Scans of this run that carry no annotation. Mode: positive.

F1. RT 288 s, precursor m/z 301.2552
**++++, above 50% of base peak** 114.0906
**+++, 20-50%** 110.0704, 120.0797
**++, 5-20%** 95.0590, 96.0439, 97.0277, 100.1109, 103.0531, 115.0935, 121.0761, 126.0534, 128.1051, 142.0868, 144.0654, 156.0768, 158.0999, 163.0860, 164.0816, 181.0974
**+, below 5%** 95.0835, 104.0522, 109.0766, 109.0987, 110.0960, 118.0670, 122.0722, 129.1032, 135.0542, 144.0805, 146.0596, 155.0913, 213.1707, 227.1849, 230.2004, 244.2138, 252.1087

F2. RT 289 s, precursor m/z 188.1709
**++++, above 50% of base peak** 144.0802
**+++, 20-50%** 115.0530, 143.0721
**++, 5-20%** 103.0533, 107.0598, 117.0670, 118.0641, 120.0799, 127.0536, 128.9599, 130.0632, 132.0436, 136.0996, 137.1063, 142.0657, 145.0833, 163.0865
**+, below 5%** 95.0705, 100.9306, 105.0501, 106.0626, 107.0112, 108.0798, 116.0562, 119.0683, 121.0771, 122.0831, 128.0468, 129.9676, 132.1024, 133.0482, 135.0901, 140.0468, 155.0591, 161.0755, 164.1067

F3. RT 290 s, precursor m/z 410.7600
**++++, above 50% of base peak** 114.0904, 142.0858, 245.1315, 358.2160
**+++, 20-50%** 213.1602, 217.1369, 343.2814, 359.2187, 368.7440, 379.2705, 392.7545, 401.7589, 402.2617, 410.7657
**++, 5-20%** 143.0885, 167.1194, 169.1339, 185.1644, 197.1294, 198.1130, 216.1242, 227.1744, 246.1370, 266.1874, 276.9869, 296.1979, 326.2438, 329.7385, 340.2585, 360.2162, 366.7608, 367.2601, 369.2453, 390.7722, 391.2726, 393.2570

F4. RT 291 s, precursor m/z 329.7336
**++++, above 50% of base peak** 114.0905, 142.0858, 245.1321
**+++, 20-50%** 188.1758, 217.1371
**++, 5-20%** 115.0939, 143.0889, 158.0998, 169.1338, 171.1492, 185.1650, 196.1332, 213.1614, 227.1755, 230.1975, 236.1541, 246.1352, 301.2601, 326.2465, 329.7385
**+, below 5%** 104.0518, 189.1789, 199.1440, 199.1806, 218.1403, 247.1292, 312.2283

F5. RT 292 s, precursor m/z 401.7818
**++++, above 50% of base peak** 114.0905, 142.0858, 227.1756, 340.2594
**+++, 20-50%** 199.1805, 379.2704, 392.7809, 401.7863
**++, 5-20%** 143.0890, 167.1177, 185.1647, 197.1287, 213.1599, 215.1392, 228.1789, 266.1866, 279.6973, 296.1970, 320.7601, 341.2630, 359.7645, 360.2666, 380.2736, 383.7762, 384.2774, 393.2824
**+, below 5%** 100.1109, 115.0938, 180.1019, 188.1762, 198.1124, 200.1839, 301.2602, 314.2072, 326.2439, 393.7841

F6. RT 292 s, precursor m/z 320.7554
**++++, above 50% of base peak** 114.0904, 142.0857
**+++, 20-50%** 188.1757, 227.1754
**++, 5-20%** 115.0937, 143.0889, 157.1373, 171.1491, 196.1332, 199.1805, 228.1787, 301.2599, 320.7599
**+, below 5%** 189.1789, 255.1701

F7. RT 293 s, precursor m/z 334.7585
**++++, above 50% of base peak** 114.0905, 142.0858
**+++, 20-50%** 185.1649, 213.1609, 326.2456
**++, 5-20%** 115.0938, 143.0889, 227.1754, 230.1974, 327.2486, 334.7631
**+, below 5%** 100.0747, 131.1286, 186.1680, 188.1754, 199.1805, 214.1639, 231.2007

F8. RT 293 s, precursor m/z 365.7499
**++++, above 50% of base peak** 134.0265
**+++, 20-50%** 100.1112, 114.0906, 142.0860, 365.7539
**++, 5-20%** 128.1063, 156.1014, 166.0869, 197.1284, 199.1810, 227.1751, 230.1976, 241.1909, 259.2486, 261.1266, 333.7548, 334.2564, 340.2620, 343.2813, 354.2758, 357.2977, 363.3050
**+, below 5%** 101.1144, 135.0293, 136.0230, 169.1341, 171.1501, 176.0381, 210.1498, 279.0840, 312.2292, 320.7592, 324.2289, 329.7388, 330.2395, 358.2990

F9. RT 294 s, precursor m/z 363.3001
**++++, above 50% of base peak** 114.0905, 134.0267, 142.0858, 227.1759, 320.7603
**+++, 20-50%** 100.1110, 188.1758, 199.1804, 321.2617, 340.2594
**++, 5-20%** 128.1063, 143.0889, 156.1022, 157.1368, 171.1498, 196.1333, 228.1788, 241.1910, 259.2495, 301.2596, 321.7620, 333.7563, 341.2643, 343.2803, 354.2765, 357.2967
**+, below 5%** 115.0927, 189.1790, 197.1286, 230.1982, 261.1260, 279.0832, 312.2452, 312.7483, 361.1247, 363.3030

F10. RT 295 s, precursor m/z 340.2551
**++++, above 50% of base peak** 114.0908
**+++, 20-50%** 115.0942, 142.0860
**++, 5-20%** 104.0513, 110.0951, 116.0955, 143.0887, 155.1177, 158.0999, 185.1649, 203.1214, 230.1977
**+, below 5%** 100.0749, 100.1106, 110.0701, 131.1289, 134.9554, 141.1038, 144.0892, 188.1748, 213.1654, 214.1662, 217.1369, 220.1475, 227.1751, 231.2000, 326.2520

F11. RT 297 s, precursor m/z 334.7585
**++++, above 50% of base peak** 114.0904, 142.0857
**+++, 20-50%** 185.1648, 213.1607, 326.2452
**++, 5-20%** 115.0938, 143.0891, 214.1637, 230.1975, 327.2484, 334.7629
**+, below 5%** 100.0747, 131.1286, 186.1681, 188.1755, 196.1336, 227.1755

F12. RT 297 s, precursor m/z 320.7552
**++++, above 50% of base peak** 114.0904, 142.0856
**+++, 20-50%** 188.1756, 227.1754
**++, 5-20%** 100.1109, 115.0937, 128.1064, 143.0887, 156.1016, 157.1371, 171.1489, 185.1646, 196.1335, 199.1805, 213.1598, 228.1787, 301.2599, 320.7596
**+, below 5%** 189.1785, 200.1833, 255.1699, 312.2476

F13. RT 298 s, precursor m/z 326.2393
**++++, above 50% of base peak** 114.0905
**+++, 20-50%** 129.1011, 142.0862
**++, 5-20%** 100.1104, 106.9977, 110.0695, 115.0954, 118.0312, 126.0563, 128.1065, 146.0595, 171.1489, 185.1641, 188.0710, 195.0626, 230.1967, 245.1312
**+, below 5%** 95.0843, 96.0426, 97.0770, 107.0853, 109.1001, 118.0648, 120.0809, 124.0244, 131.1271, 139.0866, 143.0899, 144.0808, 147.0597, 159.0906, 169.1321, 181.0950, 188.1757, 196.1352, 213.1677

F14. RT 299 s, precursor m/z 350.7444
**++++, above 50% of base peak** 114.0905, 142.0858, 343.2815
**+++, 20-50%** 217.1369, 245.1319
**++, 5-20%** 104.0519, 115.0938, 143.0892, 158.1000, 169.1337, 213.1690, 230.1975, 326.2551, 344.2844, 350.7488
**+, below 5%** 131.1285, 185.1649, 188.1758, 196.1334, 218.1400, 246.1349

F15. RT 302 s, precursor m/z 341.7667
**++++, above 50% of base peak** 114.0905, 142.0858
**+++, 20-50%** 199.1805, 227.1755, 340.2596
**++, 5-20%** 115.0938, 143.0891, 185.1650, 213.1690, 230.1977, 326.2551, 341.7710
**+, below 5%** 131.1285, 188.1758, 200.1836, 228.1786

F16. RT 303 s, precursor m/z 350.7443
**++++, above 50% of base peak** 114.0905, 142.0859, 343.2817
**+++, 20-50%** 217.1369, 245.1320
**++, 5-20%** 104.0518, 143.0888, 158.0997, 169.1337, 213.1688, 230.1976, 326.2547, 344.2844, 350.7491
**+, below 5%** 100.1109, 115.0939, 118.0678, 131.1287, 185.1648, 196.1341, 218.1400, 246.1342

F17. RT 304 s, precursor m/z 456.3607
**++++, above 50% of base peak** 114.0908, 142.0851, 456.3661
**+++, 20-50%** 341.7714, 343.2824
**++, 5-20%** 100.1106, 134.0262, 196.1339, 199.1800, 213.1697, 227.1763, 230.1981, 326.2560, 340.2599, 342.2729, 344.2877
**+, below 5%** 99.0910, 115.0934, 120.0797, 128.1060, 129.0696, 131.0501, 143.0884, 154.0844, 168.1455, 172.0974, 185.1665, 240.1800, 327.7679, 328.2676, 341.2621, 343.3314, 350.7450, 365.0690, 427.3008, 441.3247

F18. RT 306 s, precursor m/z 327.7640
**++++, above 50% of base peak** 100.1109, 114.0905, 128.1063, 142.0858, 156.1015
**+++, 20-50%** 188.1757, 199.1804, 227.1754, 327.7680
**++, 5-20%** 101.1143, 115.0936, 129.1092, 143.0890, 157.1050, 157.1371, 171.1493, 210.1488, 228.1786, 234.1835, 241.1913, 301.2597, 315.2755
**+, below 5%** 164.1456, 189.1791, 196.1331, 200.1834, 202.1917, 211.1522, 213.1956, 242.1942, 269.1860, 319.2542

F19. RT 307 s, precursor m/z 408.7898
**++++, above 50% of base peak** 114.0904, 142.0859, 199.1803, 227.1755, 340.2597
**+++, 20-50%** 100.1108, 156.1014, 341.2628, 399.7894, 408.7948
**++, 5-20%** 101.1137, 115.0942, 128.1059, 143.0900, 167.1189, 185.1655, 197.1285, 200.1821, 215.1391, 228.1786, 241.1907, 266.1877, 280.2025, 286.7072, 310.2120, 323.1956, 327.7665, 343.2843, 354.2750, 366.7735, 367.2739, 371.2180, 390.7841, 391.2862, 393.2853, 400.2900

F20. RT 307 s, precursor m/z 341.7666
**++++, above 50% of base peak** 114.0904, 142.0857
**+++, 20-50%** 199.1804, 227.1754, 340.2595
**++, 5-20%** 100.1109, 115.0938, 143.0890, 185.1648, 213.1681, 230.1975, 326.2543, 341.7710
**+, below 5%** 128.1063, 131.1284, 156.1015, 188.1757, 200.1836, 228.1787

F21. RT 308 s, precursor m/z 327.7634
**++++, above 50% of base peak** 100.1110, 114.0905, 142.0858, 227.1754
**+++, 20-50%** 128.1063, 156.1014, 188.1755, 199.1804
**++, 5-20%** 115.0936, 143.0890, 157.1373, 171.1492, 196.1332, 202.1916, 210.1487, 228.1787, 234.1831, 241.1913, 315.2762, 327.7676
**+, below 5%** 101.1139, 129.1095, 157.1052, 164.1453, 185.1649, 189.1787, 200.1836, 255.1706, 301.2598, 316.2785, 319.2535

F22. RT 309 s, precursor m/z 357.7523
**++++, above 50% of base peak** 114.0906, 142.0860
**+++, 20-50%** 199.1802, 227.1752, 340.2596
**++, 5-20%** 100.1112, 115.0943, 118.0679, 143.0894, 217.1367, 245.1418, 262.1695, 341.2632, 343.2822, 357.7562
**+, below 5%** 104.0518, 128.1062, 131.1292, 156.1011, 174.0670, 196.1330, 200.1830, 213.1624, 217.1537, 220.1474, 228.1791, 255.1705, 272.1532, 326.2476, 344.2872

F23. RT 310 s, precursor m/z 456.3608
**++++, above 50% of base peak** 100.1109
**+++, 20-50%** 114.0902, 128.1063, 142.0860, 456.3663
**++, 5-20%** 120.0800, 129.1012, 156.1018, 173.1278, 198.1135, 199.1801, 213.1620, 213.1954, 216.1235, 227.1773, 230.1969, 241.1926, 340.2591, 341.7689, 342.2718, 343.2829, 344.2834, 368.2888
**+, below 5%** 95.0849, 101.1156, 110.0703, 111.0433, 130.0881, 144.0816, 172.0961, 196.1385, 224.1692, 234.1341, 291.1096, 337.1679, 454.3188

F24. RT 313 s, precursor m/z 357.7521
**++++, above 50% of base peak** 100.1110
**+++, 20-50%** 114.0905, 142.0859, 217.1371, 245.1320, 343.2819
**++, 5-20%** 101.1143, 118.0677, 128.1064, 156.1016, 169.1336, 213.1705, 230.1977, 231.1527, 357.7569
**+, below 5%** 104.0520, 115.0939, 131.1286, 143.0891, 158.1000, 199.1805, 218.1397, 227.1756, 246.1352, 259.1479, 340.2680, 344.2847

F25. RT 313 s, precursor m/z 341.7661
**++++, above 50% of base peak** 114.0904
**+++, 20-50%** 142.0858
**++, 5-20%** 100.1109, 115.0938, 185.1647, 199.1803, 213.1629, 227.1764, 230.1976
**+, below 5%** 128.1064, 131.1286, 143.0892, 244.2132, 326.2498, 340.2612

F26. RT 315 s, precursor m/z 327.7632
**++++, above 50% of base peak** 100.1109, 114.0905, 128.1062, 142.0859
**+++, 20-50%** 156.1017, 199.1803, 227.1756
**++, 5-20%** 101.1143, 115.0934, 143.0890, 157.1356, 166.0505, 171.1492, 185.1644, 188.1761, 202.1918, 210.1488, 213.1605, 228.1789, 241.1916, 301.2582, 315.2757, 319.2545, 319.7565, 327.7681
**+, below 5%** 120.0799, 129.1077, 157.1040, 174.1592, 196.1338, 200.1826, 213.1939, 234.1832, 242.1961, 279.0800, 326.2440

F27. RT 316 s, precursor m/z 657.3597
**++++, above 50% of base peak** 657.3658
**+++, 20-50%** 340.2599
**++, 5-20%** 100.1107, 199.1792, 210.1492, 227.1763, 331.0813, 332.0837, 354.2750, 453.3444, 454.3444, 467.3583
**+, below 5%** 114.0908, 128.1069, 129.1014, 133.0860, 142.0898, 144.0792, 156.1001, 185.1672, 228.1739, 231.1669, 313.1227, 313.1501, 333.0859, 334.0440, 341.2617, 357.7563, 396.9547, 481.3769, 618.3796, 653.3320, 654.3427, 654.5204, 655.2236, 655.5236

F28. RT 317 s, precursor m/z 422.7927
**++++, above 50% of base peak** 100.1111, 114.0905, 142.0851, 404.7863, 408.2811
**+++, 20-50%** 128.1060, 129.1021, 156.1005, 309.1093, 334.7753, 340.2610, 343.2815, 357.2972, 380.7749, 398.2778, 405.2896, 413.7924, 414.2853, 422.7971
**++, 5-20%** 149.0227, 199.1794, 212.1290, 227.1763, 230.1382, 354.2766, 365.2808, 372.2317, 392.2766, 401.2875, 402.2751, 405.7914, 408.9493, 409.2910, 415.7743, 417.2899, 420.7998

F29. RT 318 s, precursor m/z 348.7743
**++++, above 50% of base peak** 100.1108, 114.0904, 343.2813
**+++, 20-50%** 128.1062, 142.0857, 156.1014, 199.1803, 227.1754
**++, 5-20%** 101.1142, 213.1698, 230.1975, 241.1909, 340.2610, 344.2843, 348.7783
**+, below 5%** 115.0938, 129.1094, 131.1283, 143.0891, 157.1050, 185.1648, 188.1756, 200.1835, 213.1953, 228.1787, 326.2548, 341.2640

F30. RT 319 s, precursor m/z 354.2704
**++++, above 50% of base peak** 114.0904
**+++, 20-50%** 100.1109, 142.0857
**++, 5-20%** 115.0937, 128.1064, 158.0996, 169.1334, 217.1368, 244.2128, 245.1319, 343.2815
**+, below 5%** 101.1145, 104.0518, 118.0678, 120.0803, 131.1288, 143.0887, 156.1035, 199.1805, 213.1689, 227.1844, 230.1973, 261.1600, 340.2705

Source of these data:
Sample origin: Photorhabdus or Xenorhabdus
Acquired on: impact
Preparation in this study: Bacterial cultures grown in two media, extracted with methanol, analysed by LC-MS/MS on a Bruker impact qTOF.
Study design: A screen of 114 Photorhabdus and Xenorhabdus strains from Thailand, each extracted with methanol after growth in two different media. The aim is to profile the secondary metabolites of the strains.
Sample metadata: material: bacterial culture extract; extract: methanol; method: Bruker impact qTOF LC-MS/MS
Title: PhotoXeno Thai screen
Repository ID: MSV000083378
